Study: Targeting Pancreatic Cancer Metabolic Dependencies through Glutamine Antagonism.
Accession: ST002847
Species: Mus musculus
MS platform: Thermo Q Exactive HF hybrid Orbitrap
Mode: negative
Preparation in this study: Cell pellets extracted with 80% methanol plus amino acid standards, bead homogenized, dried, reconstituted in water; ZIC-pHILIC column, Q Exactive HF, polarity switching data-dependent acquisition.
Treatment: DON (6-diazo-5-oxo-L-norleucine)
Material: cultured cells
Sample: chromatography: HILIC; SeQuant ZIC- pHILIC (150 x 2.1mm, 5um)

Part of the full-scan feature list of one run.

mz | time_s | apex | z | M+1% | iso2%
243.098 | 747 | 1.0e5 | - | - | -
94.996 | 747 | 9.6e4 | - | - | -
122.025 | 747 | 6.5e4 | - | - | -
168.989 | 747 | 4.2e4 | - | - | -
620.127 | 747 | 3.4e4 | - | - | -
179.055 | 747 | 3.1e4 | - | - | -
543.061 | 748 | 1.3e5 | 1 | 17 | -
165.978 | 748 | 5.6e4 | - | - | -
177.039 | 748 | 2.8e4 | - | - | -
468.997 | 750 | 1.0e5 | 1 | 14 | -
78.096 | 750 | 3.9e4 | - | - | -
382.994 | 750 | 3.5e4 | - | - | -
111.008 | 750 | 3.0e4 | - | - | -
224.023 | 750 | 2.8e4 | - | - | -
417.017 | 750 | 2.8e4 | - | - | -
138.979 | 750 | 2.6e4 | - | - | -
606.072 | 751 | 1.3e5 | 1 | 17 | -
401.005 | 751 | 1.3e5 | - | - | -
94.963 | 751 | 9.0e4 | - | - | -
232.010 | 751 | 5.6e4 | - | - | -
192.017 | 751 | 4.4e4 | - | - | -
78.107 | 751 | 3.9e4 | - | - | -
687.060 | 751 | 3.5e4 | - | - | -
257.964 | 751 | 2.9e4 | - | - | -
524.078 | 751 | 2.8e4 | - | - | -
209.012 | 751 | 2.7e4 | - | - | -
173.008 | 751 | 2.6e4 | - | - | -
114.935 | 752 | 1.6e5 | - | - | -
572.088 | 752 | 4.1e4 | - | - | -
345.009 | 752 | 3.7e4 | - | - | -
143.045 | 752 | 3.2e4 | - | - | -
312.941 | 754 | 1.4e5 | - | - | -
613.138 | 754 | 5.4e4 | - | - | -
154.947 | 754 | 4.9e4 | - | - | -
78.083 | 754 | 4.2e4 | - | - | -
78.095 | 754 | 3.9e4 | - | - | -
260.023 | 754 | 3.6e4 | - | - | -
194.024 | 755 | 1.8e5 | - | - | -
322.044 | 755 | 5.8e4 | - | - | -
346.054 | 755 | 2.9e4 | - | - | -
543.007 | 756 | 6.7e4 | 1 | 21 | -
78.084 | 756 | 3.9e4 | - | - | -
122.023 | 758 | 7.2e4 | - | - | -
68.049 | 758 | 6.9e4 | - | - | -
71.053 | 758 | 6.4e4 | - | - | -
618.084 | 758 | 4.3e4 | - | - | -
78.095 | 758 | 3.7e4 | - | - | -
196.000 | 758 | 2.9e4 | - | - | -
169.029 | 759 | 1.1e5 | - | - | -
122.002 | 759 | 4.6e4 | - | - | -
365.998 | 759 | 4.2e4 | - | - | -
440.910 | 761 | 4.7e4 | - | - | -
78.107 | 761 | 3.0e4 | - | - | -
78.084 | 761 | 3.0e4 | - | - | -
73.028 | 762 | 5.2e4 | - | - | -
356.998 | 762 | 4.6e4 | - | - | -
190.972 | 762 | 4.5e4 | - | - | -
78.084 | 762 | 3.9e4 | - | - | -
416.964 | 762 | 3.3e4 | - | - | -
78.094 | 762 | 3.3e4 | - | - | -
488.092 | 762 | 3.2e4 | - | - | -
229.956 | 762 | 3.2e4 | - | - | -
129.018 | 763 | 1.9e5 | - | - | -
248.956 | 763 | 1.4e5 | - | - | -
360.969 | 763 | 1.1e5 | - | - | -
122.024 | 763 | 5.6e4 | - | - | -
122.045 | 763 | 4.8e4 | - | - | -
78.107 | 763 | 4.1e4 | - | - | -
250.939 | 763 | 3.5e4 | - | - | -
98.972 | 763 | 3.4e4 | - | - | -
448.003 | 763 | 3.1e4 | - | - | -
134.046 | 763 | 2.8e4 | - | - | -
78.971 | 764 | 8.4e4 | - | - | -
384.911 | 764 | 4.7e4 | 1 | 23 | -
78.084 | 764 | 4.4e4 | - | - | -
380.077 | 764 | 3.6e4 | - | - | -
247.967 | 764 | 3.6e4 | - | - | -
212.954 | 764 | 3.6e4 | - | - | -
253.049 | 764 | 3.3e4 | - | - | -
251.003 | 764 | 2.7e4 | - | - | -
476.073 | 766 | 9.5e4 | 1 | 17 | -
96.986 | 767 | 1.3e5 | - | - | -
325.944 | 767 | 4.1e4 | 1 | 30 | -
122.000 | 767 | 3.8e4 | - | - | -
78.106 | 767 | 3.1e4 | - | - | -
326.941 | 767 | 2.9e4 | - | - | -
146.045 | 767 | 2.7e4 | - | - | -
450.100 | 768 | 1.2e5 | 1 | 15 | -
96.952 | 768 | 1.1e5 | - | - | -
399.045 | 768 | 1.0e5 | 1 | 11 | -
402.921 | 768 | 6.2e4 | - | - | -
274.104 | 768 | 5.0e4 | - | - | -
234.913 | 768 | 3.3e4 | - | - | -
78.083 | 768 | 2.9e4 | - | - | -
185.056 | 771 | 6.9e4 | - | - | -
82.953 | 771 | 3.8e4 | - | - | -
122.021 | 771 | 3.3e4 | - | - | -
78.105 | 771 | 2.7e4 | - | - | -
171.040 | 772 | 1.2e5 | - | - | -
135.970 | 772 | 1.1e5 | - | - | -
172.024 | 772 | 4.0e4 | - | - | -
165.018 | 774 | 1.9e5 | 1 | 6 | -
139.006 | 774 | 1.8e5 | - | - | -
94.996 | 774 | 1.0e5 | - | - | -
185.056 | 774 | 7.8e4 | - | - | -
208.934 | 774 | 4.7e4 | - | - | -
78.966 | 774 | 2.8e4 | - | - | -
384.965 | 775 | 7.4e4 | 1 | 12 | -
231.026 | 775 | 5.5e4 | - | - | -
163.073 | 775 | 4.8e4 | - | - | -
232.924 | 776 | 1.0e5 | - | - | -
163.072 | 776 | 5.8e4 | - | - | -
138.979 | 776 | 4.6e4 | - | - | -
174.953 | 776 | 3.6e4 | - | - | -
169.098 | 776 | 3.0e4 | - | - | -
95.979 | 777 | 1.9e5 | - | - | -
94.962 | 777 | 1.1e5 | - | - | -
177.040 | 777 | 4.4e4 | - | - | -
166.015 | 777 | 2.9e4 | - | - | -
76.957 | 777 | 2.7e4 | - | - | -
206.046 | 777 | 2.6e4 | - | - | -
96.976 | 779 | 9.3e4 | - | - | -
173.957 | 779 | 7.3e4 | - | - | -
194.939 | 779 | 3.2e4 | - | - | -
170.020 | 779 | 2.9e4 | - | - | -
94.996 | 780 | 1.1e5 | - | - | -
128.034 | 780 | 8.6e4 | - | - | -
332.946 | 781 | 7.2e4 | - | - | -
193.034 | 781 | 4.9e4 | - | - | -
229.074 | 781 | 4.0e4 | - | - | -
169.097 | 781 | 3.5e4 | - | - | -
76.981 | 781 | 2.7e4 | - | - | -
162.959 | 783 | 4.1e4 | - | - | -
174.954 | 783 | 2.9e4 | - | - | -
175.024 | 783 | 2.7e4 | - | - | -
166.093 | 783 | 2.6e4 | - | - | -
239.016 | 783 | 2.6e4 | - | - | -
94.963 | 784 | 1.0e5 | - | - | -
114.900 | 784 | 4.0e4 | - | - | -
78.082 | 784 | 3.8e4 | - | - | -
228.950 | 784 | 3.7e4 | - | - | -
91.038 | 784 | 3.3e4 | - | - | -
161.045 | 784 | 2.7e4 | - | - | -
205.831 | 785 | 1.1e5 | - | - | -
91.005 | 785 | 4.8e4 | - | - | -
167.057 | 785 | 3.4e4 | - | - | -
168.050 | 785 | 2.8e4 | - | - | -
80.964 | 787 | 1.2e5 | - | - | -
94.962 | 787 | 9.9e4 | - | - | -
116.933 | 787 | 6.5e4 | - | - | -
122.043 | 787 | 4.9e4 | - | - | -
78.105 | 787 | 4.6e4 | - | - | -
150.030 | 787 | 4.1e4 | - | - | -
78.093 | 787 | 3.7e4 | - | - | -
488.086 | 787 | 3.3e4 | - | - | -
143.107 | 787 | 2.6e4 | - | - | -
219.061 | 788 | 1.4e5 | - | - | -
114.901 | 788 | 4.3e4 | - | - | -
111.008 | 788 | 4.3e4 | - | - | -
530.170 | 788 | 3.2e4 | - | - | -
94.992 | 788 | 3.0e4 | - | - | -
157.049 | 788 | 2.9e4 | - | - | -
114.935 | 790 | 1.7e5 | - | - | -
377.022 | 790 | 9.8e4 | 1 | 9 | -
322.044 | 790 | 6.8e4 | 1 | 16 | -
114.055 | 790 | 5.9e4 | - | - | -
165.978 | 790 | 5.4e4 | - | - | -
333.954 | 790 | 5.0e4 | - | - | -
78.094 | 790 | 4.4e4 | - | - | -
459.030 | 790 | 3.9e4 | - | - | -
437.032 | 790 | 3.8e4 | - | - | -
171.005 | 790 | 3.1e4 | - | - | -
331.206 | 790 | 2.8e4 | - | - | -
185.081 | 790 | 2.6e4 | - | - | -
203.833 | 791 | 1.0e5 | - | - | -
94.996 | 791 | 9.5e4 | - | - | -
122.020 | 791 | 6.8e4 | - | - | -
241.011 | 791 | 6.6e4 | - | - | -
689.105 | 791 | 6.4e4 | - | - | -
515.009 | 791 | 3.8e4 | - | - | -
152.995 | 791 | 3.3e4 | - | - | -
122.019 | 791 | 3.2e4 | - | - | -
116.927 | 791 | 2.6e4 | - | - | -
191.019 | 792 | 1.6e5 | 1 | 6 | -
212.834 | 792 | 8.9e4 | - | - | -
214.832 | 792 | 7.4e4 | - | - | -
334.171 | 792 | 6.7e4 | 1 | 19 | -
121.999 | 792 | 6.1e4 | - | - | -
122.042 | 792 | 6.1e4 | - | - | -
488.079 | 792 | 4.7e4 | - | - | -
136.862 | 792 | 4.0e4 | - | - | -
331.626 | 792 | 3.3e4 | - | - | -
334.501 | 792 | 3.3e4 | - | - | -
341.305 | 792 | 3.2e4 | - | - | -
411.035 | 792 | 3.2e4 | - | - | -
453.016 | 793 | 1.2e5 | - | - | -
103.002 | 793 | 9.0e4 | - | - | -
336.999 | 793 | 6.0e4 | - | - | -
503.055 | 793 | 5.5e4 | - | - | -
78.081 | 793 | 4.7e4 | - | - | -
331.744 | 793 | 2.7e4 | - | - | -
454.980 | 795 | 1.3e5 | - | - | -
489.040 | 795 | 6.2e4 | - | - | -
252.923 | 795 | 5.5e4 | - | - | -
91.005 | 795 | 5.3e4 | - | - | -
78.093 | 795 | 4.6e4 | - | - | -
509.012 | 795 | 4.5e4 | - | - | -
386.954 | 795 | 4.1e4 | - | - | -
378.980 | 795 | 3.9e4 | - | - | -
472.990 | 795 | 3.7e4 | - | - | -
312.890 | 795 | 3.3e4 | - | - | -
334.924 | 795 | 3.3e4 | - | - | -
234.913 | 796 | 1.3e5 | - | - | -
416.965 | 796 | 9.4e4 | - | - | -
519.050 | 796 | 6.5e4 | - | - | -
134.865 | 796 | 4.3e4 | - | - | -
429.018 | 796 | 4.0e4 | - | - | -
326.934 | 796 | 4.0e4 | - | - | -
550.993 | 796 | 3.2e4 | - | - | -
398.955 | 796 | 2.9e4 | - | - | -
326.988 | 797 | 1.5e5 | - | - | -
552.956 | 797 | 8.8e4 | 1 | 12 | -
431.035 | 797 | 8.0e4 | - | - | -
94.996 | 797 | 7.5e4 | - | - | -
332.953 | 797 | 7.3e4 | - | - | -
265.147 | 797 | 6.3e4 | - | - | -
380.944 | 797 | 6.0e4 | - | - | -
78.082 | 797 | 4.3e4 | - | - | -
93.018 | 797 | 4.2e4 | - | - | -
476.956 | 797 | 3.7e4 | - | - | -
122.000 | 800 | 5.6e4 | - | - | -
207.829 | 800 | 4.3e4 | - | - | -
132.867 | 800 | 3.5e4 | - | - | -
122.021 | 801 | 9.1e4 | - | - | -
78.082 | 801 | 7.6e4 | - | - | -
78.105 | 801 | 5.6e4 | - | - | -
118.950 | 801 | 5.5e4 | - | - | -
196.894 | 801 | 4.4e4 | - | - | -
334.767 | 801 | 2.6e4 | - | - | -
474.811 | 803 | 9.3e4 | - | - | -
122.043 | 803 | 7.4e4 | - | - | -
311.168 | 803 | 7.0e4 | - | - | -
80.962 | 803 | 6.5e4 | - | - | -
423.160 | 803 | 3.9e4 | - | - | -
78.116 | 803 | 2.9e4 | - | - | -
390.899 | 804 | 1.0e5 | - | - | -
121.999 | 804 | 7.8e4 | - | - | -
78.094 | 804 | 7.7e4 | - | - | -
335.878 | 804 | 5.6e4 | - | - | -
78.083 | 804 | 5.1e4 | - | - | -
165.018 | 804 | 5.0e4 | - | - | -
336.875 | 804 | 4.1e4 | - | - | -
632.780 | 804 | 2.6e4 | - | - | -
412.881 | 806 | 1.5e5 | - | - | -
308.057 | 806 | 9.3e4 | - | - | -
478.920 | 806 | 5.9e4 | - | - | -
135.944 | 806 | 5.4e4 | - | - | -
114.055 | 806 | 3.9e4 | - | - | -
554.777 | 806 | 3.8e4 | - | - | -
336.886 | 806 | 3.1e4 | - | - | -
652.753 | 806 | 2.9e4 | - | - | -
398.885 | 806 | 2.8e4 | - | - | -
178.939 | 807 | 8.3e4 | - | - | -
610.797 | 807 | 7.5e4 | - | - | -
316.868 | 807 | 5.9e4 | - | - | -
78.105 | 807 | 5.6e4 | - | - | -
259.099 | 807 | 3.9e4 | - | - | -
135.943 | 807 | 3.9e4 | - | - | -
327.061 | 807 | 2.8e4 | - | - | -
122.021 | 808 | 1.2e5 | - | - | -
78.105 | 808 | 7.3e4 | - | - | -
78.094 | 808 | 7.3e4 | - | - | -
179.013 | 808 | 6.2e4 | - | - | -
258.948 | 808 | 4.2e4 | - | - | -
358.002 | 808 | 3.8e4 | - | - | -
296.893 | 808 | 3.6e4 | - | - | -
96.743 | 808 | 3.5e4 | - | - | -
437.176 | 808 | 3.2e4 | - | - | -
132.651 | 808 | 3.1e4 | - | - | -
97.194 | 808 | 3.1e4 | - | - | -
510.857 | 808 | 2.8e4 | - | - | -
87.007 | 809 | 8.6e4 | - | - | -
534.803 | 809 | 5.8e4 | - | - | -
78.083 | 809 | 5.5e4 | - | - | -
254.936 | 809 | 4.0e4 | - | - | -
133.376 | 809 | 2.9e4 | - | - | -
163.024 | 809 | 2.8e4 | - | - | -
194.895 | 811 | 1.4e5 | - | - | -
277.032 | 811 | 6.7e4 | - | - | -
122.033 | 811 | 2.8e4 | - | - | -
122.023 | 812 | 1.4e5 | - | - | -
122.044 | 812 | 9.2e4 | - | - | -
78.083 | 812 | 9.0e4 | - | - | -
78.106 | 812 | 8.9e4 | - | - | -
78.095 | 812 | 7.5e4 | - | - | -
488.088 | 812 | 5.8e4 | - | - | -
321.062 | 812 | 4.9e4 | - | - | -
78.117 | 812 | 3.7e4 | - | - | -
238.899 | 812 | 3.2e4 | - | - | -
275.021 | 812 | 3.0e4 | - | - | -
454.975 | 812 | 3.0e4 | - | - | -
161.044 | 813 | 1.9e5 | - | - | -
122.000 | 813 | 9.2e4 | - | - | -
78.106 | 813 | 8.8e4 | - | - | -
238.976 | 813 | 8.2e4 | - | - | -
454.837 | 813 | 5.1e4 | - | - | -
121.028 | 813 | 4.7e4 | - | - | -
165.978 | 813 | 4.6e4 | - | - | -
299.014 | 813 | 4.1e4 | - | - | -
72.992 | 813 | 3.2e4 | - | - | -
330.878 | 813 | 2.9e4 | - | - | -
220.178 | 813 | 2.8e4 | - | - | -
122.067 | 813 | 2.6e4 | - | - | -
409.144 | 813 | 2.6e4 | - | - | -
338.987 | 814 | 1.1e5 | - | - | -
436.826 | 814 | 9.6e4 | - | - | -
122.045 | 814 | 8.6e4 | - | - | -
237.901 | 814 | 6.0e4 | - | - | -
91.037 | 814 | 5.3e4 | - | - | -
434.863 | 814 | 5.2e4 | - | - | -
150.979 | 814 | 4.3e4 | - | - | -
532.839 | 814 | 3.8e4 | - | - | -
136.990 | 814 | 3.0e4 | - | - | -
78.117 | 814 | 3.0e4 | - | - | -
199.000 | 814 | 2.8e4 | - | - | -
122.034 | 814 | 2.7e4 | - | - | -
254.986 | 814 | 2.6e4 | - | - | -
122.023 | 816 | 1.3e5 | - | - | -
387.008 | 816 | 1.0e5 | - | - | -
325.183 | 816 | 8.2e4 | - | - | -
166.975 | 816 | 5.0e4 | - | - | -
150.979 | 816 | 4.5e4 | - | - | -
326.933 | 816 | 4.4e4 | - | - | -
316.953 | 816 | 4.2e4 | - | - | -
266.087 | 816 | 3.9e4 | - | - | -
78.072 | 816 | 2.9e4 | - | - | -
182.996 | 817 | 1.2e5 | - | - | -
122.024 | 817 | 1.1e5 | - | - | -
122.046 | 817 | 7.6e4 | - | - | -
78.084 | 817 | 7.2e4 | - | - | -
308.923 | 817 | 5.2e4 | - | - | -
179.099 | 817 | 5.2e4 | - | - | -
135.018 | 817 | 4.8e4 | - | - | -
78.108 | 817 | 4.5e4 | - | - | -
272.946 | 817 | 3.6e4 | - | - | -
116.006 | 817 | 3.1e4 | - | - | -
78.098 | 817 | 3.0e4 | - | - | -
130.086 | 817 | 3.0e4 | - | - | -
394.845 | 818 | 1.3e5 | - | - | -
122.001 | 818 | 7.8e4 | - | - | -
376.834 | 818 | 3.8e4 | - | - | -
256.909 | 818 | 3.3e4 | - | - | -
246.967 | 818 | 3.3e4 | - | - | -
114.900 | 818 | 3.1e4 | - | - | -
356.860 | 820 | 8.0e4 | - | - | -
78.106 | 820 | 6.5e4 | - | - | -
339.199 | 820 | 6.2e4 | - | - | -
169.030 | 820 | 5.1e4 | - | - | -
116.933 | 820 | 3.9e4 | - | - | -
169.994 | 820 | 3.6e4 | - | - | -
89.041 | 821 | 8.2e4 | - | - | -
78.096 | 821 | 5.4e4 | - | - | -
488.097 | 821 | 4.5e4 | - | - | -
122.031 | 821 | 2.7e4 | - | - | -
78.083 | 822 | 6.0e4 | - | - | -
78.106 | 824 | 6.3e4 | - | - | -
203.067 | 824 | 4.6e4 | - | - | -
165.018 | 825 | 1.3e5 | - | - | -
78.095 | 825 | 6.7e4 | - | - | -
453.019 | 825 | 3.5e4 | - | - | -
663.022 | 825 | 3.2e4 | - | - | -
782.980 | 825 | 2.9e4 | - | - | -
564.798 | 826 | 1.9e5 | 2 | 112 | -
122.046 | 826 | 5.6e4 | - | - | -
121.028 | 826 | 5.3e4 | - | - | -
323.028 | 826 | 5.3e4 | - | - | -
125.899 | 827 | 1.8e5 | - | - | -
122.001 | 827 | 6.1e4 | - | - | -
78.107 | 827 | 5.9e4 | - | - | -
686.968 | 827 | 3.2e4 | 1 | 24 | -
282.521 | 829 | 5.9e4 | 2 | 35 | -
587.028 | 829 | 5.9e4 | - | - | -
685.004 | 830 | 8.5e4 | 1 | 17 | -
111.019 | 830 | 5.2e4 | - | - | -
114.901 | 830 | 2.9e4 | - | - | -
194.868 | 831 | 8.4e4 | - | - | -
122.025 | 831 | 8.1e4 | - | - | -
78.107 | 831 | 5.3e4 | - | - | -
643.023 | 831 | 3.7e4 | - | - | -
71.013 | 831 | 2.6e4 | - | - | -
96.951 | 832 | 1.9e5 | - | - | -
78.085 | 832 | 5.3e4 | - | - | -
78.107 | 832 | 4.5e4 | - | - | -
161.045 | 834 | 2.6e4 | - | - | -
122.025 | 835 | 6.9e4 | - | - | -
122.047 | 835 | 5.4e4 | - | - | -
402.844 | 835 | 3.1e4 | - | - | -
256.917 | 835 | 2.8e4 | - | - | -
216.830 | 835 | 2.6e4 | - | - | -
125.899 | 836 | 1.9e5 | - | - | -
